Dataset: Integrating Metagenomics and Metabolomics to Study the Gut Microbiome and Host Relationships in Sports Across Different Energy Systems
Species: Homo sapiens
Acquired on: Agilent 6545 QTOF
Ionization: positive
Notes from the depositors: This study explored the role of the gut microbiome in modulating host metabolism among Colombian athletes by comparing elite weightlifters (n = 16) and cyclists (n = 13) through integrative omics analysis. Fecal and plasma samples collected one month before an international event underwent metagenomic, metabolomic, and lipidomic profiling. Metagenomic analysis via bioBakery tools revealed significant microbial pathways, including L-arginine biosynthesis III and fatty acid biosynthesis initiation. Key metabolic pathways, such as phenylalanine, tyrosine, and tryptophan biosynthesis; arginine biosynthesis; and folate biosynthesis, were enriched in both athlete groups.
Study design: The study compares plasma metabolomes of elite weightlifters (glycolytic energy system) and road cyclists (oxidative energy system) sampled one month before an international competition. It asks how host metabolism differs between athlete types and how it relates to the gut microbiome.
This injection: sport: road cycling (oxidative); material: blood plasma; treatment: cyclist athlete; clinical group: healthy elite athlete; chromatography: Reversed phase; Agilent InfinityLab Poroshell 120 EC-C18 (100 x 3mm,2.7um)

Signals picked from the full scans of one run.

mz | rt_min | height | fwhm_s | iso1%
177.112 | 15.51 | 2.2e3 | 4 | -
886.522 | 15.51 | 2.0e3 | 8 | -
672.525 | 15.51 | 2.0e3 | 8 | -
831.627 | 15.51 | 2.0e3 | 8 | -
888.510 | 15.51 | 1.9e3 | 15 | -
801.545 | 15.51 | 1.8e3 | 24 | -
304.335 | 15.51 | 1.5e3 | 7 | -
576.471 | 15.51 | 1.3e3 | 6 | -
539.430 | 15.53 | 6.1e3 | 12 | -
347.316 | 15.53 | 5.6e3 | 5 | -
633.495 | 15.53 | 2.1e3 | 6 | -
105.070 | 15.53 | 1.5e3 | 6 | -
538.424 | 15.54 | 9.3e3 | 10 | -
185.078 | 15.54 | 3.6e3 | 50 | -
805.498 | 15.54 | 2.6e3 | 15 | -
823.599 | 15.54 | 2.0e3 | 17 | -
723.642 | 15.54 | 1.5e3 | 6 | -
817.644 | 15.54 | 1.4e3 | 14 | -
468.421 | 15.56 | 6.2e3 | 6 | -
184.087 | 15.56 | 4.7e3 | 14 | -
824.472 | 15.56 | 4.0e3 | 27 | -
282.222 | 15.56 | 3.6e3 | 4 | -
133.101 | 15.56 | 2.8e3 | 12 | -
803.491 | 15.56 | 2.4e3 | 28 | -
441.322 | 15.56 | 1.9e3 | 14 | -
721.592 | 15.56 | 1.9e3 | 14 | -
489.357 | 15.56 | 1.3e3 | 7 | -
125.000 | 15.58 | 6.0e3 | 54 | -
718.580 | 15.58 | 4.8e3 | 133 | 59
262.254 | 15.58 | 2.7e3 | 28 | -
264.269 | 15.58 | 2.0e3 | 25 | -
839.441 | 15.58 | 1.7e3 | 14 | -
520.408 | 15.58 | 1.6e3 | 18 | -
829.672 | 15.58 | 1.5e3 | 6 | -
631.483 | 15.58 | 1.5e3 | 23 | -
223.064 | 15.59 | 8.5e3 | 5 | -
799.667 | 15.59 | 4.7e3 | 116 | -
405.373 | 15.59 | 2.9e3 | 7 | -
356.071 | 15.59 | 2.7e3 | 10 | -
533.383 | 15.59 | 2.1e3 | 10 | -
739.564 | 15.59 | 2.0e3 | 6 | -
913.528 | 15.59 | 2.0e3 | 22 | -
163.149 | 15.59 | 1.9e3 | 9 | -
841.456 | 15.59 | 1.8e3 | 15 | -
801.607 | 15.59 | 1.3e3 | 5 | -
589.447 | 15.59 | 1.3e3 | 10 | -
717.591 | 15.61 | 6.5e3 | 75 | -
281.051 | 15.61 | 4.2e3 | 10 | -
501.395 | 15.61 | 3.4e3 | 14 | 47
770.522 | 15.61 | 2.2e3 | 19 | -
62.929 | 15.61 | 2.2e3 | 110 | -
481.388 | 15.61 | 2.1e3 | 4 | -
721.555 | 15.61 | 1.6e3 | 5 | -
763.650 | 15.61 | 1.5e3 | 16 | -
464.378 | 15.61 | 1.5e3 | 4 | -
844.616 | 15.61 | 1.4e3 | 11 | -
556.445 | 15.61 | 1.3e3 | 5 | -
739.517 | 15.63 | 6.1e3 | 24 | -
562.420 | 15.63 | 3.8e3 | 8 | -
59.049 | 15.63 | 3.2e3 | 77 | -
751.550 | 15.63 | 2.0e3 | 17 | -
293.175 | 15.63 | 1.8e3 | 9 | -
801.484 | 15.63 | 1.7e3 | 16 | -
835.295 | 15.63 | 1.7e3 | 5 | -
746.569 | 15.64 | 5.3e3 | 11 | -
824.611 | 15.64 | 2.3e3 | 19 | -
814.568 | 15.64 | 2.2e3 | 5 | -
826.571 | 15.64 | 1.9e3 | 13 | -
504.412 | 15.64 | 1.8e3 | 8 | -
928.530 | 15.64 | 1.3e3 | 8 | -
948.487 | 15.66 | 2.0e3 | 16 | -
776.562 | 15.66 | 1.7e3 | 6 | -
391.353 | 15.66 | 1.7e3 | 7 | -
633.471 | 15.66 | 1.5e3 | 8 | -
823.542 | 15.68 | 3.7e3 | 14 | -
803.540 | 15.69 | 2.5e3 | 40 | -
844.601 | 15.69 | 1.5e3 | 10 | -
722.553 | 15.69 | 1.5e3 | 10 | -
837.672 | 15.69 | 1.4e3 | 5 | -
80.940 | 15.71 | 2.6e3 | 145 | -
743.536 | 15.71 | 2.2e3 | 15 | -
748.581 | 15.71 | 2.0e3 | 17 | -
800.578 | 15.71 | 2.0e3 | 16 | -
499.402 | 15.71 | 2.0e3 | 10 | -
608.466 | 15.71 | 1.5e3 | 17 | -
920.458 | 15.71 | 1.5e3 | 7 | -
512.416 | 15.71 | 1.3e3 | 22 | -
719.569 | 15.73 | 2.6e3 | 6 | -
827.487 | 15.73 | 2.0e3 | 22 | -
946.468 | 15.73 | 1.6e3 | 26 | -
352.340 | 15.73 | 1.5e3 | 15 | -
735.617 | 15.73 | 1.5e3 | 13 | -
889.488 | 15.73 | 1.5e3 | 32 | -
839.441 | 15.73 | 1.5e3 | 5 | -
928.478 | 15.74 | 7.9e3 | 74 | -
802.538 | 15.74 | 4.7e3 | 30 | -
823.597 | 15.74 | 2.2e3 | 8 | -
774.656 | 15.74 | 2.2e3 | 20 | -
922.472 | 15.74 | 1.9e3 | 6 | 71
889.529 | 15.74 | 1.8e3 | 19 | -
825.514 | 15.74 | 1.8e3 | 9 | -
776.609 | 15.74 | 1.5e3 | 6 | -
304.333 | 15.74 | 1.5e3 | 13 | -
564.439 | 15.76 | 8.1e3 | 10 | 46
798.633 | 15.76 | 5.5e3 | 15 | -
755.597 | 15.76 | 1.6e3 | 6 | -
543.429 | 15.76 | 1.3e3 | 5 | -
541.447 | 15.78 | 3.1e3 | 4 | -
763.652 | 15.78 | 2.0e3 | 8 | -
619.491 | 15.78 | 1.9e3 | 16 | -
896.539 | 15.78 | 1.6e3 | 12 | -
929.482 | 15.79 | 5.2e3 | 78 | -
751.542 | 15.79 | 1.6e3 | 6 | -
451.379 | 15.81 | 7.7e3 | 5 | -
367.359 | 15.81 | 6.0e3 | 4 | -
739.565 | 15.81 | 1.7e3 | 11 | -
829.676 | 15.81 | 1.6e3 | 8 | -
285.336 | 15.81 | 1.5e3 | 15 | -
747.651 | 15.81 | 1.5e3 | 7 | -
587.456 | 15.81 | 1.3e3 | 11 | -
539.432 | 15.83 | 6.3e3 | 9 | -
405.374 | 15.83 | 6.3e3 | 5 | -
291.232 | 15.83 | 4.5e3 | 6 | -
628.508 | 15.83 | 2.2e3 | 29 | -
559.397 | 15.84 | 2.5e3 | 20 | -
177.112 | 15.84 | 1.8e3 | 17 | -
430.384 | 15.86 | 6.7e3 | 40 | -
268.264 | 15.86 | 3.8e3 | 9 | -
111.117 | 15.86 | 3.6e3 | 28 | -
431.387 | 15.86 | 3.4e3 | 37 | -
97.101 | 15.86 | 3.4e3 | 23 | -
429.405 | 15.86 | 3.3e3 | 14 | -
719.578 | 15.86 | 2.8e3 | 70 | -
198.185 | 15.88 | 5.7e3 | 12 | -
391.357 | 15.88 | 4.8e3 | 9 | 43
184.170 | 15.88 | 4.1e3 | 17 | -
423.308 | 15.88 | 4.0e3 | 12 | -
69.070 | 15.88 | 3.9e3 | 15 | -
254.249 | 15.88 | 3.8e3 | 16 | -
149.133 | 15.88 | 2.7e3 | 16 | -
485.400 | 15.88 | 2.4e3 | 6 | -
790.674 | 15.88 | 2.4e3 | 5 | -
864.508 | 15.88 | 1.8e3 | 22 | -
846.635 | 15.88 | 1.7e3 | 28 | -
825.615 | 15.88 | 1.5e3 | 12 | -
577.388 | 15.89 | 5.1e3 | 8 | -
463.379 | 15.89 | 4.7e3 | 5 | -
219.190 | 15.89 | 4.7e3 | 7 | -
455.335 | 15.89 | 4.2e3 | 4 | -
55.054 | 15.89 | 2.6e3 | 8 | -
477.395 | 15.89 | 2.3e3 | 5 | -
223.170 | 15.89 | 2.1e3 | 8 | -
584.484 | 15.89 | 2.0e3 | 13 | -
155.070 | 15.89 | 2.0e3 | 12 | -
298.380 | 15.89 | 2.0e3 | 95 | -
896.538 | 15.89 | 1.9e3 | 8 | -
776.599 | 15.89 | 1.6e3 | 10 | -
755.611 | 15.89 | 1.5e3 | 8 | -
395.221 | 15.91 | 7.3e3 | 5 | -
823.518 | 15.91 | 6.6e3 | 9 | -
429.373 | 15.91 | 5.0e3 | 13 | -
814.573 | 15.91 | 4.8e3 | 5 | 54
315.163 | 15.91 | 4.6e3 | 5 | -
203.143 | 15.91 | 4.1e3 | 7 | -
697.527 | 15.91 | 3.5e3 | 20 | -
503.373 | 15.91 | 3.4e3 | 6 | -
540.438 | 15.91 | 3.4e3 | 15 | -
778.571 | 15.91 | 3.2e3 | 16 | -
844.620 | 15.91 | 3.2e3 | 30 | -
844.580 | 15.91 | 3.2e3 | 7 | 55
753.590 | 15.91 | 3.0e3 | 6 | -
826.485 | 15.91 | 2.7e3 | 67 | -
776.573 | 15.91 | 2.3e3 | 9 | -
779.601 | 15.91 | 2.3e3 | 13 | -
579.460 | 15.91 | 2.0e3 | 7 | -
614.449 | 15.91 | 2.0e3 | 8 | -
842.603 | 15.91 | 1.8e3 | 5 | -
475.379 | 15.91 | 1.7e3 | 15 | -
945.455 | 15.91 | 1.7e3 | 39 | -
890.524 | 15.91 | 1.6e3 | 16 | -
565.405 | 15.92 | 6.7e3 | 9 | 49
822.484 | 15.92 | 5.2e3 | 8 | -
742.539 | 15.92 | 5.1e3 | 5 | -
755.575 | 15.92 | 2.9e3 | 39 | -
753.564 | 15.92 | 2.8e3 | 54 | -
489.356 | 15.92 | 2.7e3 | 8 | -
399.251 | 15.92 | 2.5e3 | 59 | -
100.076 | 15.92 | 2.5e3 | 13 | -
85.101 | 15.92 | 2.5e3 | 16 | -
724.598 | 15.92 | 2.1e3 | 9 | -
741.561 | 15.92 | 2.0e3 | 50 | -
340.392 | 15.92 | 2.0e3 | 14 | -
766.654 | 15.92 | 1.9e3 | 6 | -
163.148 | 15.92 | 1.8e3 | 17 | -
765.592 | 15.92 | 1.6e3 | 10 | -
861.618 | 15.92 | 1.5e3 | 7 | -
798.601 | 15.94 | 8.5e3 | 40 | -
789.668 | 15.94 | 6.0e3 | 10 | -
303.305 | 15.94 | 5.3e3 | 9 | -
114.091 | 15.94 | 5.0e3 | 9 | -
212.201 | 15.94 | 5.0e3 | 9 | -
282.280 | 15.94 | 4.4e3 | 10 | -
240.233 | 15.94 | 4.3e3 | 11 | -
226.217 | 15.94 | 4.2e3 | 9 | -
170.154 | 15.94 | 3.8e3 | 9 | -
142.123 | 15.94 | 3.2e3 | 12 | -
156.138 | 15.94 | 3.2e3 | 12 | -
135.117 | 15.94 | 3.1e3 | 20 | -
296.295 | 15.94 | 3.1e3 | 8 | -
125.096 | 15.94 | 1.6e3 | 10 | -
996.464 | 15.94 | 1.5e3 | 14 | -
128.107 | 15.96 | 4.0e3 | 9 | -
107.086 | 15.96 | 2.8e3 | 54 | -
83.086 | 15.96 | 2.4e3 | 9 | -
719.536 | 15.96 | 2.1e3 | 21 | -
281.052 | 15.96 | 1.8e3 | 11 | -
680.482 | 15.96 | 1.7e3 | 9 | -
931.490 | 15.96 | 1.6e3 | 9 | -
735.574 | 15.97 | 9.0e3 | 116 | -
109.101 | 15.97 | 5.8e3 | 18 | -
613.445 | 15.97 | 5.5e3 | 10 | -
403.358 | 15.97 | 3.3e3 | 10 | -
608.482 | 15.97 | 2.6e3 | 23 | -
774.657 | 15.97 | 2.2e3 | 19 | -
592.466 | 15.97 | 2.1e3 | 12 | -
402.359 | 15.97 | 1.9e3 | 9 | -
579.403 | 15.99 | 8.9e3 | 4 | -
207.175 | 15.99 | 8.2e3 | 3 | -
317.269 | 15.99 | 8.1e3 | 3 | -
279.232 | 15.99 | 7.5e3 | 6 | -
299.259 | 15.99 | 6.7e3 | 4 | -
133.101 | 15.99 | 3.4e3 | 10 | -
277.216 | 15.99 | 2.5e3 | 5 | -
105.070 | 15.99 | 2.1e3 | 17 | -
612.558 | 16.01 | 6.8e3 | 4 | -
123.117 | 16.01 | 4.0e3 | 14 | -
697.655 | 16.02 | 5.8e3 | 27 | -
537.415 | 16.02 | 3.7e3 | 7 | -
393.322 | 16.02 | 1.8e3 | 8 | -
816.700 | 16.02 | 1.6e3 | 26 | -
747.608 | 16.04 | 6.3e3 | 181 | -
930.490 | 16.04 | 3.3e3 | 89 | -
799.635 | 16.04 | 2.9e3 | 57 | -
944.453 | 16.04 | 2.8e3 | 51 | -
792.668 | 16.04 | 1.6e3 | 13 | -
700.522 | 16.06 | 5.3e3 | 7 | -
614.599 | 16.06 | 5.1e3 | 6 | 44
799.604 | 16.06 | 4.3e3 | 110 | -
733.611 | 16.06 | 3.9e3 | 88 | -
720.588 | 16.06 | 3.1e3 | 119 | -
848.649 | 16.06 | 2.5e3 | 92 | -
284.295 | 16.07 | 8.8e3 | 6 | -
836.668 | 16.07 | 3.6e3 | 10 | -
705.528 | 16.07 | 2.1e3 | 21 | -
698.658 | 16.07 | 1.9e3 | 22 | -
433.368 | 16.09 | 6.2e3 | 5 | -
415.359 | 16.09 | 4.3e3 | 5 | -
823.639 | 16.09 | 4.2e3 | 99 | -
823.602 | 16.09 | 2.6e3 | 34 | -
638.572 | 16.09 | 2.6e3 | 4 | -
451.378 | 16.09 | 2.5e3 | 6 | -
177.112 | 16.09 | 2.2e3 | 16 | -
850.609 | 16.09 | 2.2e3 | 42 | -
77.039 | 16.09 | 1.7e3 | 13 | -
745.674 | 16.09 | 1.7e3 | 7 | -
752.558 | 16.11 | 6.0e3 | 78 | -
523.436 | 16.11 | 5.2e3 | 5 | -
477.395 | 16.11 | 4.8e3 | 8 | -
849.559 | 16.11 | 4.2e3 | 18 | -
740.557 | 16.11 | 4.2e3 | 10 | 74
327.382 | 16.11 | 3.9e3 | 139 | -
740.521 | 16.11 | 3.5e3 | 60 | -
149.036 | 16.11 | 3.3e3 | 30 | -
720.555 | 16.11 | 2.6e3 | 43 | 57
283.263 | 16.11 | 2.6e3 | 24 | -
748.605 | 16.11 | 2.4e3 | 19 | -
850.666 | 16.11 | 2.0e3 | 73 | -
776.613 | 16.11 | 1.7e3 | 5 | -
467.374 | 16.12 | 9.0e3 | 5 | -
820.615 | 16.12 | 9.0e3 | 64 | 58
858.600 | 16.12 | 8.7e3 | 23 | 46
447.347 | 16.12 | 6.7e3 | 14 | 27
857.589 | 16.12 | 6.3e3 | 8 | -
814.568 | 16.12 | 6.0e3 | 8 | 51
741.531 | 16.12 | 5.8e3 | 50 | -
754.574 | 16.12 | 5.4e3 | 54 | 39
656.496 | 16.12 | 5.3e3 | 5 | -
517.388 | 16.12 | 5.3e3 | 9 | -
610.505 | 16.12 | 5.3e3 | 4 | -
835.662 | 16.12 | 4.9e3 | 49 | -
778.575 | 16.12 | 4.8e3 | 37 | 56
420.320 | 16.12 | 4.7e3 | 44 | -
121.028 | 16.12 | 4.7e3 | 61 | -
753.581 | 16.12 | 4.6e3 | 10 | -
850.562 | 16.12 | 4.2e3 | 27 | 51
842.602 | 16.12 | 3.4e3 | 7 | -
545.420 | 16.12 | 3.3e3 | 8 | -
824.615 | 16.12 | 3.2e3 | 30 | 74
779.603 | 16.12 | 3.1e3 | 11 | -
847.539 | 16.12 | 3.0e3 | 39 | -
592.466 | 16.12 | 2.9e3 | 20 | -
770.512 | 16.12 | 2.9e3 | 19 | -
520.409 | 16.12 | 2.7e3 | 24 | -
541.388 | 16.12 | 2.7e3 | 25 | -
493.388 | 16.12 | 2.5e3 | 8 | -
845.630 | 16.12 | 2.3e3 | 13 | 79
776.523 | 16.12 | 2.3e3 | 6 | -
293.175 | 16.12 | 2.3e3 | 33 | -
633.469 | 16.12 | 2.3e3 | 13 | -
837.678 | 16.12 | 2.2e3 | 22 | -
739.572 | 16.12 | 2.2e3 | 12 | -
739.539 | 16.12 | 2.0e3 | 6 | -
888.527 | 16.12 | 1.8e3 | 11 | -
872.552 | 16.12 | 1.7e3 | 13 | -
774.599 | 16.14 | 9.2e3 | 159 | -
838.631 | 16.14 | 8.5e3 | 177 | -
391.355 | 16.14 | 3.4e3 | 7 | -
736.576 | 16.14 | 3.1e3 | 100 | -
449.362 | 16.14 | 3.0e3 | 11 | -
816.642 | 16.14 | 2.5e3 | 28 | 67
768.500 | 16.14 | 2.3e3 | 6 | -
840.639 | 16.14 | 2.1e3 | 84 | -
503.376 | 16.14 | 1.9e3 | 10 | -
822.635 | 16.16 | 7.1e3 | 115 | -
824.649 | 16.16 | 3.0e3 | 45 | -
896.537 | 16.16 | 1.9e3 | 7 | -
496.419 | 16.16 | 1.8e3 | 8 | -
792.674 | 16.16 | 1.7e3 | 8 | -
734.648 | 16.16 | 1.6e3 | 11 | -
814.687 | 16.17 | 6.9e3 | 121 | -
405.373 | 16.17 | 6.4e3 | 6 | -
612.470 | 16.17 | 5.6e3 | 6 | 52
406.375 | 16.17 | 3.3e3 | 6 | -
717.559 | 16.17 | 2.8e3 | 9 | -
773.651 | 16.19 | 3.6e3 | 85 | -
463.377 | 16.19 | 3.0e3 | 6 | -
800.671 | 16.19 | 2.9e3 | 111 | -
826.570 | 16.19 | 2.5e3 | 6 | -
931.493 | 16.19 | 1.7e3 | 12 | -
645.467 | 16.21 | 6.2e3 | 6 | 56
535.398 | 16.21 | 5.8e3 | 6 | 56
825.482 | 16.21 | 5.4e3 | 62 | -
800.615 | 16.21 | 4.1e3 | 166 | -
922.474 | 16.21 | 2.5e3 | 68 | -
277.217 | 16.21 | 2.3e3 | 8 | -
934.519 | 16.21 | 1.8e3 | 15 | -
856.715 | 16.21 | 1.7e3 | 10 | -
748.610 | 16.22 | 2.7e3 | 11 | -
667.644 | 16.22 | 2.1e3 | 13 | -
765.518 | 16.22 | 1.8e3 | 11 | -
849.655 | 16.22 | 1.6e3 | 11 | -
317.269 | 16.24 | 8.9e3 | 4 | -
299.258 | 16.24 | 8.5e3 | 3 | -
568.444 | 16.24 | 7.2e3 | 5 | 50
579.404 | 16.24 | 5.9e3 | 4 | -
253.253 | 16.24 | 4.7e3 | 4 | -
263.237 | 16.24 | 4.2e3 | 5 | -
559.476 | 16.24 | 3.8e3 | 4 | -
823.511 | 16.24 | 3.7e3 | 13 | -
791.626 | 16.24 | 2.6e3 | 95 | -
116.972 | 16.24 | 2.5e3 | 38 | -
85.101 | 16.24 | 2.3e3 | 49 | -
805.616 | 16.24 | 2.2e3 | 14 | -
678.562 | 16.24 | 2.0e3 | 21 | -
724.605 | 16.24 | 1.4e3 | 6 | -
706.541 | 16.24 | 1.4e3 | 7 | -
820.608 | 16.25 | 8.2e3 | 6 | -
590.452 | 16.25 | 4.6e3 | 33 | -
71.086 | 16.25 | 4.4e3 | 28 | -
829.609 | 16.25 | 4.3e3 | 7 | -
589.445 | 16.25 | 3.3e3 | 9 | -
391.343 | 16.25 | 3.1e3 | 9 | -
751.551 | 16.25 | 2.5e3 | 22 | -
626.574 | 16.25 | 2.4e3 | 4 | -
408.369 | 16.25 | 2.2e3 | 11 | -
801.622 | 16.25 | 1.9e3 | 9 | -
825.653 | 16.25 | 1.9e3 | 31 | -
813.555 | 16.25 | 1.8e3 | 8 | -
523.325 | 16.27 | 8.0e3 | 4 | -
773.623 | 16.27 | 5.5e3 | 7 | 60
517.388 | 16.27 | 5.4e3 | 5 | -
441.299 | 16.27 | 5.1e3 | 11 | 36
441.322 | 16.27 | 4.6e3 | 5 | -
184.087 | 16.27 | 3.3e3 | 36 | -
613.504 | 16.27 | 1.9e3 | 6 | -
533.457 | 16.27 | 1.8e3 | 7 | -
907.529 | 16.27 | 1.7e3 | 9 | -
898.609 | 16.27 | 1.5e3 | 8 | -
495.405 | 16.29 | 7.4e3 | 6 | 36
793.559 | 16.29 | 6.3e3 | 12 | -
635.485 | 16.29 | 4.5e3 | 6 | -
677.560 | 16.29 | 4.2e3 | 29 | -
666.640 | 16.29 | 4.1e3 | 19 | -
477.395 | 16.29 | 3.7e3 | 9 | -
520.424 | 16.29 | 3.5e3 | 11 | -
601.479 | 16.29 | 3.2e3 | 7 | -
541.446 | 16.29 | 2.8e3 | 7 | -
281.052 | 16.29 | 2.5e3 | 18 | -
127.148 | 16.29 | 2.3e3 | 34 | -
888.486 | 16.29 | 1.8e3 | 37 | -
